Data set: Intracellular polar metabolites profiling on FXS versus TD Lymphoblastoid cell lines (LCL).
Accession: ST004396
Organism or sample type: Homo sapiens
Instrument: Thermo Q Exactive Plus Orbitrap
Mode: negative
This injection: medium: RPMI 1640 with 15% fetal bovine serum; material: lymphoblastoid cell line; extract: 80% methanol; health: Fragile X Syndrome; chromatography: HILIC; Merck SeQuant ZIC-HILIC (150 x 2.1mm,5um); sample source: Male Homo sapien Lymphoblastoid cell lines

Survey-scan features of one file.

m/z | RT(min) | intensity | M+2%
94.979 | 1.68 | 8.4e5 | -
166.053 | 1.68 | 7.1e5 | -
73.028 | 1.68 | 4.3e5 | -
106.040 | 1.70 | 6.5e6 | -
132.056 | 1.70 | 1.6e6 | -
109.039 | 1.70 | 1.5e6 | -
91.029 | 1.70 | 7.9e5 | -
92.024 | 1.70 | 5.6e5 | -
118.040 | 1.70 | 4.2e5 | -
157.122 | 1.78 | 4.7e6 | -
84.008 | 1.78 | 4.4e5 | -
885.552 | 1.85 | 8.4e5 | -
473.283 | 1.85 | 4.5e5 | 6
106.040 | 1.87 | 7.0e6 | -
485.283 | 1.87 | 2.3e6 | 6
131.035 | 1.87 | 6.8e5 | -
120.056 | 1.87 | 5.8e5 | -
325.184 | 1.88 | 2.2e6 | 2
339.200 | 1.88 | 4.7e5 | -
311.169 | 1.90 | 3.3e6 | 2
265.148 | 1.90 | 2.9e6 | 5
297.153 | 1.90 | 1.8e6 | 5
283.264 | 1.92 | 1.1e7 | 2
536.505 | 1.93 | 6.1e5 | -
255.233 | 1.95 | 1.4e7 | 1
269.131 | 1.95 | 1.6e6 | -
297.244 | 1.95 | 1.3e6 | 2
447.135 | 1.95 | 1.2e6 | 4
281.249 | 1.95 | 7.7e5 | -
311.187 | 1.97 | 6.2e6 | 2
227.201 | 1.97 | 4.1e6 | 1
269.212 | 1.97 | 1.2e6 | -
311.223 | 1.97 | 9.1e5 | -
248.080 | 1.97 | 7.9e5 | -
271.155 | 1.97 | 4.9e5 | -
293.176 | 1.99 | 3.6e6 | 3
374.245 | 1.99 | 1.6e6 | 3
299.259 | 1.99 | 8.3e5 | -
168.988 | 1.99 | 4.5e5 | -
221.154 | 2.00 | 1.1e6 | -
299.202 | 2.00 | 8.6e5 | -
309.171 | 2.02 | 5.5e6 | -
199.170 | 2.02 | 1.7e6 | -
313.239 | 2.02 | 8.5e5 | -
325.166 | 2.02 | 6.6e5 | -
271.228 | 2.02 | 6.0e5 | -
274.049 | 2.02 | 4.6e5 | -
411.239 | 2.02 | 1.1e6 | 4
263.165 | 2.02 | 6.5e5 | -
549.105 | 2.02 | 5.0e5 | 6
427.234 | 2.04 | 1.1e6 | -
269.140 | 2.04 | 1.1e6 | -
401.088 | 2.04 | 7.8e5 | -
211.133 | 2.06 | 8.9e5 | -
265.181 | 2.06 | 4.4e5 | -
327.181 | 2.07 | 9.6e5 | -
315.254 | 2.07 | 6.5e5 | -
171.138 | 2.11 | 9.7e5 | -
253.145 | 2.11 | 8.6e5 | -
329.191 | 2.14 | 7.7e5 | 5
157.122 | 2.16 | 6.7e6 | -
155.107 | 2.18 | 6.6e5 | -
221.082 | 2.18 | 6.4e5 | -
177.091 | 2.21 | 7.1e5 | -
143.107 | 2.23 | 1.3e6 | -
106.040 | 2.26 | 5.9e6 | -
211.097 | 2.26 | 1.1e6 | -
213.113 | 2.26 | 1.0e6 | -
307.113 | 2.28 | 1.2e6 | 4
167.107 | 2.28 | 6.1e5 | -
131.035 | 2.28 | 6.0e5 | -
199.115 | 2.28 | 5.4e5 | -
242.176 | 2.30 | 2.4e6 | 1
171.102 | 2.35 | 5.9e5 | -
188.038 | 2.38 | 5.0e5 | -
129.091 | 2.40 | 2.6e6 | -
205.159 | 2.40 | 5.0e5 | -
228.160 | 2.40 | 4.6e5 | -
285.126 | 2.42 | 4.4e6 | 2
129.055 | 2.42 | 1.0e6 | -
163.060 | 2.42 | 9.5e5 | -
237.124 | 2.42 | 7.4e5 | -
157.086 | 2.42 | 4.6e5 | -
297.135 | 2.43 | 2.8e7 | 2
343.140 | 2.43 | 1.1e6 | 3
333.111 | 2.43 | 6.8e5 | 32
556.234 | 2.43 | 5.0e5 | -
526.166 | 2.45 | 2.0e6 | 4
149.060 | 2.45 | 6.2e5 | -
603.263 | 2.45 | 5.9e5 | 9
415.067 | 2.45 | 5.0e5 | -
213.963 | 2.47 | 6.0e5 | -
135.044 | 2.54 | 6.6e6 | -
157.122 | 2.54 | 5.0e6 | -
357.062 | 2.55 | 5.0e5 | 5
171.011 | 2.59 | 1.9e6 | 4
192.066 | 2.64 | 1.5e6 | -
123.044 | 2.64 | 9.4e5 | -
149.000 | 2.64 | 6.9e5 | -
73.028 | 2.66 | 5.0e5 | -
84.008 | 2.69 | 4.7e5 | -
73.028 | 2.78 | 4.5e5 | -
93.033 | 2.83 | 1.4e6 | -
166.053 | 2.83 | 7.4e5 | -
101.059 | 2.93 | 1.7e6 | -
106.040 | 2.95 | 5.8e6 | -
109.039 | 2.95 | 1.5e6 | -
98.948 | 2.95 | 5.6e5 | -
73.028 | 2.95 | 4.7e5 | -
105.045 | 2.95 | 4.4e5 | -
121.028 | 2.98 | 8.6e5 | -
149.000 | 3.00 | 9.1e5 | -
190.054 | 3.10 | 1.7e6 | -
123.044 | 3.12 | 8.9e5 | -
73.028 | 3.12 | 4.6e5 | -
121.028 | 3.17 | 1.3e6 | -
135.011 | 3.17 | 6.6e5 | 4
157.122 | 3.19 | 5.4e6 | -
94.979 | 3.22 | 9.3e5 | -
73.028 | 3.22 | 4.7e5 | -
106.040 | 3.27 | 5.5e6 | -
176.038 | 3.31 | 7.6e5 | -
84.008 | 3.48 | 4.4e5 | -
106.040 | 3.51 | 5.2e6 | -
166.053 | 3.51 | 9.0e5 | -
73.028 | 3.51 | 4.8e5 | -
129.055 | 3.53 | 5.1e5 | -
123.044 | 3.63 | 9.4e5 | -
94.979 | 3.63 | 9.2e5 | -
87.044 | 3.63 | 7.4e5 | -
73.028 | 3.63 | 5.3e5 | -
84.008 | 3.63 | 4.7e5 | -
107.035 | 3.65 | 3.1e6 | -
132.056 | 3.65 | 1.7e6 | -
91.029 | 3.65 | 7.3e5 | -
92.024 | 3.65 | 5.8e5 | -
120.056 | 3.65 | 5.7e5 | -
136.050 | 3.65 | 4.5e5 | -
118.040 | 3.65 | 4.2e5 | -
137.035 | 3.65 | 4.2e5 | -
166.053 | 3.80 | 9.3e5 | -
94.979 | 3.80 | 9.2e5 | -
157.122 | 3.82 | 5.6e6 | -
123.044 | 3.82 | 9.3e5 | -
121.028 | 3.82 | 6.8e5 | -
166.053 | 3.89 | 9.2e5 | -
123.044 | 3.99 | 9.3e5 | -
84.008 | 3.99 | 4.5e5 | -
132.056 | 4.04 | 1.7e6 | -
136.051 | 4.04 | 4.6e5 | -
94.979 | 4.11 | 9.7e5 | -
107.035 | 4.16 | 2.2e6 | -
178.050 | 4.21 | 4.9e5 | -
441.210 | 4.21 | 3.2e6 | 8
73.028 | 4.23 | 5.6e5 | -
101.059 | 4.23 | 4.2e5 | -
220.101 | 4.23 | 4.6e7 | 5
89.023 | 4.25 | 1.1e6 | -
91.029 | 4.25 | 6.0e5 | -
93.033 | 4.28 | 1.4e6 | -
143.107 | 4.28 | 5.9e5 | -
122.024 | 4.33 | 4.0e6 | -
332.084 | 4.33 | 1.0e6 | -
136.050 | 4.35 | 4.9e5 | -
110.974 | 4.37 | 1.2e7 | 4
73.028 | 4.37 | 6.8e5 | -
330.087 | 4.40 | 5.8e5 | -
75.007 | 4.40 | 4.8e5 | -
123.044 | 4.42 | 9.1e5 | -
91.029 | 4.42 | 7.5e5 | -
439.212 | 4.42 | 4.3e5 | -
132.056 | 4.44 | 1.4e6 | -
84.008 | 4.44 | 4.9e5 | -
218.103 | 4.47 | 7.4e6 | -
73.028 | 4.47 | 9.6e5 | -
437.214 | 4.47 | 4.6e5 | -
157.122 | 4.49 | 5.7e6 | -
166.053 | 4.49 | 7.2e5 | -
307.112 | 4.49 | 4.2e5 | -
101.059 | 4.52 | 4.2e5 | -
82.953 | 4.64 | 1.0e6 | -
106.040 | 4.66 | 6.1e6 | -
132.056 | 4.66 | 1.5e6 | -
166.053 | 4.66 | 8.1e5 | -
91.029 | 4.66 | 7.2e5 | -
130.050 | 4.66 | 7.1e5 | -
181.050 | 4.68 | 1.0e6 | -
166.017 | 4.68 | 9.1e5 | -
343.073 | 4.76 | 1.1e7 | 3
171.032 | 4.76 | 1.8e6 | -
121.028 | 4.76 | 6.6e5 | -
166.053 | 4.78 | 8.3e5 | -
73.028 | 4.78 | 6.8e5 | -
196.028 | 4.78 | 6.6e5 | -
299.083 | 4.78 | 4.2e5 | -
94.989 | 4.80 | 1.0e6 | -
164.071 | 4.80 | 8.9e5 | -
123.044 | 4.80 | 8.8e5 | -
84.008 | 4.80 | 4.5e5 | -
136.051 | 4.88 | 4.7e5 | -
